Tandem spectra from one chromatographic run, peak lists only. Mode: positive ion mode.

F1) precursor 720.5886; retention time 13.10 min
strong (>30%): 159.1012 397.2702 471.2323

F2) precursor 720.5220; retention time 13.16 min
strong (>30%): 100.1135 432.8497 471.2399 635.5346

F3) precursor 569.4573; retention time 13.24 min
strong (>30%): 135.0805 371.2285
medium (5-30%): 99.0794 238.1609 283.1748 494.2652 553.4244

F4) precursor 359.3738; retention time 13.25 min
strong (>30%): 91.0542 268.2999

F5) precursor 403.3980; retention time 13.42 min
strong (>30%): 201.1134 237.0967 268.2710

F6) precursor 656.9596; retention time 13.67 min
strong (>30%): 104.9929 228.9810 268.9951 299.0060 410.9553 452.9467 492.9573 574.9475
medium (5-30%): 186.9907 229.9889 244.9615 254.9848 256.9985 329.9384 351.0002 352.9698 392.9902 433.0132 434.9723 463.1936 493.9288 516.9058 516.9776 600.9541 615.1563

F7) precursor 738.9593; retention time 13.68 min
strong (>30%): 188.9681 228.9805 268.9976 410.9319 434.9794
medium (5-30%): 64.9779 76.0760 104.9921 186.9959 230.9865 328.9318 352.9051 352.9762 394.9575 447.8876 455.9974 492.9433 516.9069 622.9705 712.9957 722.6035 724.9930
weak (<5%): 244.9532 351.0047

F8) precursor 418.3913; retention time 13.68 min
strong (>30%): 91.0531 418.3899
medium (5-30%): 90.9777 92.0573 104.9907 255.0587 309.2988 310.3081 326.3078 326.3693 332.2430
weak (<5%): 254.0497

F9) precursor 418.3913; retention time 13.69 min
strong (>30%): 254.9856 418.3865
medium (5-30%): 104.9919 172.9942 310.3107
weak (<5%): 186.9986

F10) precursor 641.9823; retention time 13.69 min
strong (>30%): 228.9818
medium (5-30%): 64.9772 104.9925 113.0994 186.9917 187.9973 230.9596 270.0324 312.9585 313.9628 336.2659 392.9891 393.9922 395.9655 410.9243 433.0328 439.1614 518.9420 574.9366
weak (<5%): 244.9501 277.9996 314.2372

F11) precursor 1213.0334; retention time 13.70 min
strong (>30%): 268.9988 433.0067 515.0082 556.9952 638.9979 679.0159 720.9980 803.0004 843.0182 885.0035
medium (5-30%): 392.9833 474.9906 516.0056 597.0096 598.0175 761.0233 763.0386 907.8359 926.9965 967.0161 968.0188 969.5087 991.4911 1008.9894 1019.0096 1048.9937 1060.3816 1173.9922
weak (<5%): 926.0205

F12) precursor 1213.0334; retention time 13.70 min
strong (>30%): 268.9986 433.0033 434.0054 474.9881 515.0077 597.0031 639.0002 720.9958 803.0015 885.0091 1024.9662 1049.0125 1090.5164 1090.9006
medium (5-30%): 556.9901 598.9811 679.0165 761.0067 925.0134 926.9951 1007.0222 1048.9550 1131.5331 1132.0015 1171.9655 1183.5714
weak (<5%): 761.4669

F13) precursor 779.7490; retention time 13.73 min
strong (>30%): 360.3577
medium (5-30%): 162.0094 368.9423 425.2017 519.3220 533.9435
weak (<5%): 410.9178 615.1416

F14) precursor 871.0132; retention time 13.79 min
strong (>30%): 268.9893 350.9909 432.9948 515.0002
medium (5-30%): 186.9854 406.9936 447.0070 448.0091 488.9963 557.0054 624.9788 680.9797 721.5738 843.0103
weak (<5%): 638.9901

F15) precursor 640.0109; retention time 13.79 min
strong (>30%): 228.9737 268.9879
medium (5-30%): 64.9692 104.9826 186.9839 229.9772 269.0245 392.9800 393.9863 394.9510
weak (<5%): 187.9849 188.9589 191.1530 230.9802 270.9894 352.9630 434.9697 474.9790 517.9755 557.9901

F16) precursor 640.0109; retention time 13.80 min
strong (>30%): 228.9723 268.9868 392.9822 393.9824 474.9857 475.9871 557.9922
medium (5-30%): 64.9693 104.9831 188.9871 229.9758 269.0221 352.9619 353.9941 394.9837 432.9969 433.9944 474.8386 476.9818 515.9917 517.9750 556.9915 598.9765 602.0035
weak (<5%): 105.0206 186.9850 269.9901 298.9955 424.6555 433.0333 434.9679 515.0358 516.0383 558.9884 603.0244

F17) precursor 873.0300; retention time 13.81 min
strong (>30%): 268.9964 433.0002 515.0002
medium (5-30%): 104.9914 186.9953 228.9813 269.2268 284.9822 299.0081 392.9928 463.0120 483.9760 490.9619 544.2916 545.0148 680.9830 738.9772 758.9269 779.9559 820.9537 842.9263 844.9969
weak (<5%): 433.9973 463.5027 516.0015 598.0106 740.1983

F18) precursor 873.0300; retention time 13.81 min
strong (>30%): 135.0023 268.9994 433.0049 450.9379 490.9553 515.0072 544.0314 545.0164 597.0095 630.9179 638.9966 843.0200
medium (5-30%): 186.9965 381.0104 411.9674 516.0125 517.6012 556.9879 573.0648 654.9706 679.0095 680.9785 696.9545 709.0187 709.0692 723.0116 737.9683 738.9614 816.4425 819.9772
weak (<5%): 434.0136

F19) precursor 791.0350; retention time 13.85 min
strong (>30%): 228.9841 269.0007 299.0104 392.9943
medium (5-30%): 104.9930 155.9637 186.9969 244.9590 246.9601 271.0046 351.0068 402.9959 433.0031 464.0197 514.9409 515.0071 516.0119 545.0469 546.0745 566.9968 576.9286 639.0034 654.9616 656.9377 657.9362 722.9609 738.9545 760.9422
weak (<5%): 300.0150 417.0483 545.0163 680.9941 780.9338

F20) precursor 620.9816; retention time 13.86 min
strong (>30%): 128.9532
medium (5-30%): 186.9947 228.9799 353.9702 394.9615 456.9608 478.9678
weak (<5%): 187.9987 268.9994 316.9802 395.8158 476.9659

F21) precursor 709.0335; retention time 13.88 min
strong (>30%): 104.9907 135.0022 186.9923 228.9842 268.9975 269.9989 299.0082
medium (5-30%): 64.9783 133.9911 216.0248 244.9596 246.9511 268.9671 277.2197 392.9889 408.9618 410.9307 410.9660 433.0035 455.9951 463.0138 474.9228 490.9694 492.9295 492.9689 598.9813 677.9495 680.9700
weak (<5%): 634.9705 656.9621

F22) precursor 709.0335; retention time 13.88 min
strong (>30%): 268.9999 433.0073 545.0256 556.9998
medium (5-30%): 120.0037 186.9967 228.9792 244.9586 269.9988 285.9930 299.0079 370.9445 435.0055 463.0142 474.9918 491.9420 492.9623 515.0063 615.2119 619.9563 627.1327 638.9936 640.9985 656.9482 682.9904 696.9427
weak (<5%): 351.0069 475.3277 516.0140

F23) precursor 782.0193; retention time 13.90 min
strong (>30%): 186.9957 228.9819 268.9966 392.9876 433.0048
medium (5-30%): 104.9918 474.9916 515.0098 556.9962 557.9978 638.9976 720.9990
weak (<5%): 229.9832 270.0012 350.9998 393.9943 410.9934 434.1765 475.9901 476.9650 516.9778 660.9338 722.9733

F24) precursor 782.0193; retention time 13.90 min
strong (>30%): 268.9969 433.0053 515.0060 556.9946 638.9953 720.9994
medium (5-30%): 64.9767 228.9835 270.0004 326.0583 351.0042 392.9877 434.0095 474.9915 516.0127 557.9981 597.0090 598.9821 639.9974 679.0167 680.9857 761.0123 762.9867
weak (<5%): 104.9921 186.9922 318.8569 336.3237 475.9961 536.0642 536.9419 559.0390 597.1615 639.5790 700.0278 722.0106

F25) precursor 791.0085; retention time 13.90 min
strong (>30%): 186.9947 268.9965 299.0043 463.0121
medium (5-30%): 80.9512 104.9914 135.0023 229.1433 284.9883 298.9679 352.0002 352.9002 392.9864 409.9647 410.9633 432.9961 434.9702 448.9790 462.0404 464.0150 474.9868 475.9901 492.9563 515.0071 516.9777 517.0185 545.0198 556.9904 558.9743 572.9669 614.9487 655.9673 657.9605 709.4598 737.9770 740.2639

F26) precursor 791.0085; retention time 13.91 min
strong (>30%): 104.9922 268.9975 433.0063 463.0121 515.0057 545.0120
medium (5-30%): 186.9985 228.9832 246.9508 310.9818 312.0126 350.9978 381.0115 392.9861 408.8813 418.0671 432.9623 475.9899 490.9616 516.0068 597.0010 616.9270 627.0092 627.0729 654.9658 656.9417 657.0587 679.0064 680.9772 694.9698 696.9589 723.0026 738.9388 761.0228 762.9841 778.9561

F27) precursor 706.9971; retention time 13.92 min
strong (>30%): 228.9826 268.9995
medium (5-30%): 104.9928 202.9655 233.1756 256.1259 282.9745 283.0124 297.0904 392.9902 433.0067 460.9803 476.0143 483.9954 490.9429 640.9615
weak (<5%): 297.0005

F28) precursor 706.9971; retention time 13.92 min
strong (>30%): 228.9815 268.9995 326.0549 378.9770 392.9872 462.0204 542.9791
medium (5-30%): 104.9923 147.0482 244.9566 284.9733 291.1598 366.9716 409.0053 433.0003 434.9763 515.0058 556.9875 571.0148 572.9773 597.0290 620.2543 654.9659
weak (<5%): 653.0173

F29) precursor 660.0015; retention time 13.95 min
strong (>30%): 104.9919 186.9963 228.9851 268.9984
medium (5-30%): 202.9705 229.9870 230.9543 269.9998 273.2439 331.9348 352.9768 353.9772 383.2148 392.9929 394.9613 394.9884 433.0009 434.9767 474.9901 476.9678 516.9795 540.9286 557.0016 557.0685 558.9040 558.9660 598.9776
weak (<5%): 106.9674 188.9682 290.8927 393.9935 412.9070

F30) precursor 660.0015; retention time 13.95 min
strong (>30%): 186.9957 268.9987 392.9911 433.0064
medium (5-30%): 64.9781 89.0585 104.9927 228.9841 270.0043 352.9778 393.9949 394.9667 434.0038 434.9799 474.9907 475.9910 515.0018 516.0096 516.9824 556.9906 558.0984 598.9777 638.9977 640.9702 641.9682
weak (<5%): 515.9368 550.6307 557.9948 558.9666 583.0062 601.2183 642.9710 643.3468

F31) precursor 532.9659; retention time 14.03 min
strong (>30%): 103.0133 137.0562 168.8901 181.0832 204.9668 228.9813 269.0011 310.9157 450.9466
medium (5-30%): 64.9766 368.9440 393.0392 416.9711 451.1945

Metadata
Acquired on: 6560 Q-TOF LC/MS
Preparation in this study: Lipid extraction of zebrafish liver; LC-MS/MS on an Agilent 6560 ion mobility Q-TOF, MS2 acquisition of pooled QC samples.
Study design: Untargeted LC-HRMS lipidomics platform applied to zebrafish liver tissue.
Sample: run type: pooled QC
Study: Lipidomics of zebrafish liver tissues
